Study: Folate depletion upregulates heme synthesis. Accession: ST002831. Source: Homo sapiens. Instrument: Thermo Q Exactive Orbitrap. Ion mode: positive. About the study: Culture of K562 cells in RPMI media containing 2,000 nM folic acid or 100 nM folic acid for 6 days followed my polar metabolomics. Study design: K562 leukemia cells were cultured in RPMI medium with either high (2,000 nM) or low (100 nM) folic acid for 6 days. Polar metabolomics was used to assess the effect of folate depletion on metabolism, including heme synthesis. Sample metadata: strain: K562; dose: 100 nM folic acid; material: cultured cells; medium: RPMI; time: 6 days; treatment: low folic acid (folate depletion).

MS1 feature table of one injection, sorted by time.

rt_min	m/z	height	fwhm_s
2.33	365.156	6.6e5	15
2.33	198.088	4.6e5	15
2.33	747.610	3.8e5	9
2.37	195.077	1.1e6	17
2.37	212.092	9.0e5	11
2.37	528.099	6.3e5	24
2.37	244.118	5.9e5	15
2.37	285.061	5.1e5	21
2.37	265.032	5.1e5	11
2.37	296.134	3.3e5	11
2.37	176.056	3.0e5	17
2.37	811.669	2.8e5	9
2.37	233.066	2.3e5	11
2.40	174.076	1.5e6	24
2.40	390.103	1.4e6	11
2.40	418.135	1.2e6	11
2.40	195.040	1.2e6	13
2.40	114.092	1.2e6	15
2.40	145.050	1.0e6	11
2.40	373.077	7.7e5	9
2.40	127.039	6.2e5	17
2.40	214.035	6.2e5	17
2.40	147.074	5.7e5	9
2.40	210.040	5.5e5	28
2.40	222.088	5.3e5	19
2.40	96.044	5.2e5	9
2.40	201.076	4.9e5	11
2.40	312.119	4.8e5	24
2.40	416.083	4.5e5	21
2.40	188.176	4.1e5	24
2.40	348.129	4.0e5	15
2.40	194.045	3.8e5	17
2.40	155.034	2.6e5	15
2.44	166.050	1.2e6	30
2.44	121.076	1.1e6	13
2.44	221.053	1.0e6	15
2.44	117.063	1.0e6	11
2.44	205.071	9.3e5	15
2.44	240.087	9.1e5	21
2.44	316.066	9.0e5	26
2.44	193.061	8.4e5	15
2.44	296.097	7.8e5	17
2.44	408.114	6.3e5	19
2.44	170.081	4.9e5	21
2.44	279.119	4.4e5	32
2.44	175.072	4.4e5	9
2.44	228.196	4.2e5	77
2.44	208.072	3.6e5	21
2.44	240.108	3.4e5	11
2.44	130.159	2.7e5	19
2.44	370.135	2.5e5	15
2.44	277.199	2.5e5	17
2.48	153.066	9.2e5	17
2.48	149.071	8.4e5	13
2.48	148.061	4.8e5	9
2.48	152.048	4.2e5	21
2.48	200.068	4.0e5	13
2.48	314.051	3.2e5	15
2.48	210.197	2.8e5	13
2.48	123.055	2.5e5	9
2.51	181.026	1.1e6	11
2.51	169.134	8.8e5	15
2.51	212.067	7.0e5	11
2.51	95.061	6.1e5	17
2.51	361.124	5.9e5	43
2.51	207.077	4.7e5	13
2.51	282.082	4.4e5	26
2.51	313.067	4.3e5	19
2.51	329.051	4.3e5	11
2.51	257.066	3.9e5	15
2.51	172.024	3.7e5	15
2.51	116.034	3.5e5	9
2.51	128.071	3.2e5	13
2.55	272.124	1.5e6	24
2.55	273.072	1.2e6	30
2.55	244.264	9.2e5	32
2.55	218.103	8.0e5	15
2.55	310.113	6.4e5	32
2.55	294.082	4.6e5	30
2.55	349.124	3.4e5	11
2.55	326.145	2.6e5	11
2.55	815.635	2.4e5	13
2.55	391.285	2.2e5	9
2.55	747.609	1.9e5	11
2.58	222.040	1.5e6	17
2.58	299.038	1.1e6	15
2.58	138.092	1.0e6	13
2.58	199.024	7.1e5	15
2.58	203.066	6.1e5	24
2.58	183.113	3.7e5	15
2.58	169.050	3.3e5	15
2.62	231.050	1.2e6	19
2.62	271.044	9.1e5	15
2.62	245.006	8.9e5	21
2.62	260.113	7.8e5	17
2.62	76.039	7.0e5	21
2.62	229.090	6.8e5	19
2.62	340.124	6.5e5	28
2.62	294.118	5.0e5	13
2.62	182.093	4.3e5	15
